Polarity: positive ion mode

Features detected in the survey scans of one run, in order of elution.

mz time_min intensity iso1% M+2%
614.570 15.95 4.2e1 - -
615.573 15.95 3.9e1 - -
597.624 15.95 3.0e1 - -
498.505 15.95 2.7e1 - -
744.725 15.95 2.1e1 - -
115.965 15.95 1.9e1 - -
136.024 15.95 1.7e1 - -
250.185 15.95 1.1e1 - -
616.587 15.96 5.1e1 - -
609.611 15.96 4.4e1 - -
603.572 15.96 4.2e1 - -
523.371 15.96 2.0e1 - -
171.149 15.96 1.0e1 - -
526.534 15.97 4.8e1 - -
678.694 15.97 3.7e1 - -
555.570 15.97 3.3e1 - -
142.995 15.97 2.1e1 - -
149.026 15.97 1.1e1 - -
546.512 15.97 3.7e1 - -
535.514 15.97 3.1e1 - -
484.489 15.97 2.6e1 - -
518.475 15.97 2.4e1 - -
492.465 15.97 2.4e1 - -
602.566 15.98 5.6e1 - -
563.543 15.98 4.1e1 - -
680.701 15.98 3.5e1 - -
746.776 15.98 1.1e1 - -
553.570 15.99 4.5e1 - -
633.618 15.99 3.3e1 - -
182.966 15.99 3.2e1 - -
611.639 16.00 3.9e1 - -
498.516 16.00 3.8e1 - -
670.631 16.00 2.9e1 66 -
682.651 16.00 2.3e1 - -
470.480 16.00 2.2e1 - -
399.306 16.00 1.5e1 - -
101.013 16.00 1.4e1 - -
646.632 16.01 5.9e1 - -
619.601 16.01 4.8e1 - -
510.515 16.01 4.2e1 - -
605.594 16.01 4.2e1 - -
542.565 16.01 3.7e1 - -
399.315 16.01 2.2e1 - -
712.671 16.01 1.8e1 - -
136.025 16.01 1.7e1 - -
571.503 16.01 1.5e1 - -
391.305 16.01 1.4e1 - -
484.389 16.01 1.3e1 - -
583.603 16.02 4.2e1 - -
601.560 16.02 2.9e1 - -
730.727 16.02 2.2e1 - -
732.739 16.02 1.8e1 - -
102.085 16.02 1.8e1 - -
559.508 16.02 1.6e1 - -
438.393 16.02 1.2e1 - -
395.231 16.02 1.1e1 - -
124.091 16.02 9.1e0 - -
241.890 16.02 8.1e0 - -
538.539 16.02 6.0e1 - -
588.557 16.02 5.2e1 - -
674.664 16.02 4.6e1 - -
644.623 16.02 4.2e1 - -
539.536 16.02 4.1e1 - -
549.519 16.02 3.1e1 - -
445.331 16.02 2.6e1 - -
573.510 16.02 2.6e1 - -
706.734 16.02 2.4e1 - -
742.727 16.02 2.0e1 - -
598.524 16.02 1.8e1 - -
507.471 16.02 1.7e1 - -
367.294 16.03 3.8e1 - -
688.669 16.03 3.4e1 - -
649.652 16.03 3.3e1 - -
245.887 16.03 2.1e1 - -
284.920 16.03 2.1e1 - -
530.465 16.03 2.0e1 - -
217.109 16.03 1.7e1 - -
763.554 16.03 1.4e1 - -
115.969 16.03 1.3e1 - -
508.500 16.04 3.1e1 - -
521.493 16.04 2.3e1 - -
663.460 16.04 1.8e1 - -
705.562 16.04 1.4e1 - -
638.665 16.05 5.5e1 46 -
621.624 16.05 4.4e1 - -
357.270 16.05 2.9e1 - -
511.498 16.05 2.3e1 - -
142.990 16.05 1.7e1 - -
510.503 16.06 4.5e1 - -
523.505 16.06 3.0e1 - -
102.130 16.06 2.1e1 - -
559.497 16.06 2.0e1 - -
293.289 16.06 1.8e1 - -
523.360 16.06 1.5e1 - -
662.671 16.07 5.4e1 - -
656.615 16.07 4.7e1 - -
676.674 16.07 4.3e1 - -
631.596 16.07 4.2e1 - -
600.555 16.07 4.1e1 - -
141.984 16.07 3.4e1 - -
521.489 16.07 2.8e1 - -
705.728 16.07 1.8e1 - -
452.410 16.07 1.7e1 - -
486.513 16.07 1.4e1 - -
114.015 16.07 9.7e0 - -
617.590 16.08 3.7e1 - -
508.486 16.08 3.4e1 - -
718.721 16.08 3.0e1 - -
698.675 16.08 2.3e1 - -
928.247 16.08 1.1e1 - -
524.527 16.08 6.0e1 - -
574.536 16.08 5.6e1 59 -
357.265 16.08 2.7e1 - -
399.322 16.08 2.6e1 - -
509.487 16.08 2.2e1 - -
522.506 16.09 4.7e1 - -
534.507 16.09 4.4e1 - -
651.658 16.09 4.1e1 - -
572.512 16.09 3.9e1 - -
584.612 16.09 3.6e1 - -
570.599 16.09 3.2e1 - -
698.659 16.09 2.2e1 - -
579.562 16.10 4.8e1 - -
633.618 16.10 3.9e1 - -
525.527 16.10 3.5e1 - -
600.548 16.10 3.5e1 - -
563.541 16.10 3.4e1 - -
182.964 16.10 3.0e1 - -
384.354 16.10 2.2e1 - -
544.478 16.10 1.9e1 - -
487.388 16.10 1.8e1 - -
499.512 16.10 1.7e1 - -
415.310 16.10 1.6e1 - -
746.608 16.10 1.4e1 - -
646.636 16.11 6.1e1 - -
588.561 16.11 5.7e1 - -
546.508 16.11 3.6e1 - -
494.475 16.11 3.0e1 - -
716.697 16.11 2.5e1 - -
691.691 16.11 2.4e1 - -
581.589 16.12 4.9e1 - -
672.640 16.12 4.0e1 - -
223.992 16.12 2.6e1 - -
528.552 16.12 2.1e1 - -
136.027 16.12 1.9e1 - -
927.260 16.12 1.8e1 - -
540.556 16.13 5.9e1 - -
508.493 16.13 3.8e1 - -
638.657 16.13 5.9e1 - -
630.598 16.13 5.4e1 - -
652.673 16.13 5.3e1 - -
605.587 16.13 4.6e1 - -
637.648 16.13 4.5e1 - -
539.537 16.13 4.4e1 - -
555.579 16.13 3.1e1 - -
715.187 16.13 2.4e1 90 -
243.892 16.14 3.9e1 - -
551.537 16.14 3.8e1 - -
670.634 16.14 3.5e1 - -
558.514 16.14 2.6e1 - -
726.689 16.14 2.1e1 - -
730.718 16.14 2.0e1 - -
124.089 16.14 1.2e1 - -
496.495 16.15 3.7e1 - -
628.582 16.15 3.7e1 - -
586.535 16.15 3.6e1 - -
692.695 16.15 3.2e1 - -
182.968 16.15 2.9e1 - -
732.751 16.15 2.4e1 - -
691.473 16.15 1.0e1 - -
644.615 16.16 5.5e1 - -
593.599 16.16 5.0e1 - -
690.702 16.16 4.2e1 - -
526.543 16.16 4.2e1 - -
569.593 16.16 3.4e1 - -
511.519 16.16 3.3e1 - -
602.565 16.17 5.7e1 - -
676.683 16.17 4.7e1 - -
589.552 16.17 4.5e1 - -
633.606 16.17 4.3e1 - -
313.251 16.17 2.9e1 - -
665.691 16.17 2.5e1 - -
514.530 16.17 2.2e1 - -
413.284 16.18 2.8e1 - -
556.595 16.18 2.8e1 - -
541.558 16.18 2.4e1 - -
707.505 16.18 1.8e1 - -
928.240 16.18 1.6e1 - -
574.546 16.19 4.4e1 - -
319.303 16.19 4.2e1 - -
140.998 16.19 3.3e1 - -
561.532 16.19 3.2e1 - -
498.499 16.19 3.2e1 - -
701.683 16.19 2.0e1 - -
310.325 16.19 1.9e1 - -
480.452 16.19 1.8e1 - -
457.341 16.19 1.6e1 - -
729.721 16.19 1.6e1 - -
630.610 16.19 5.6e1 - -
674.662 16.19 4.9e1 - -
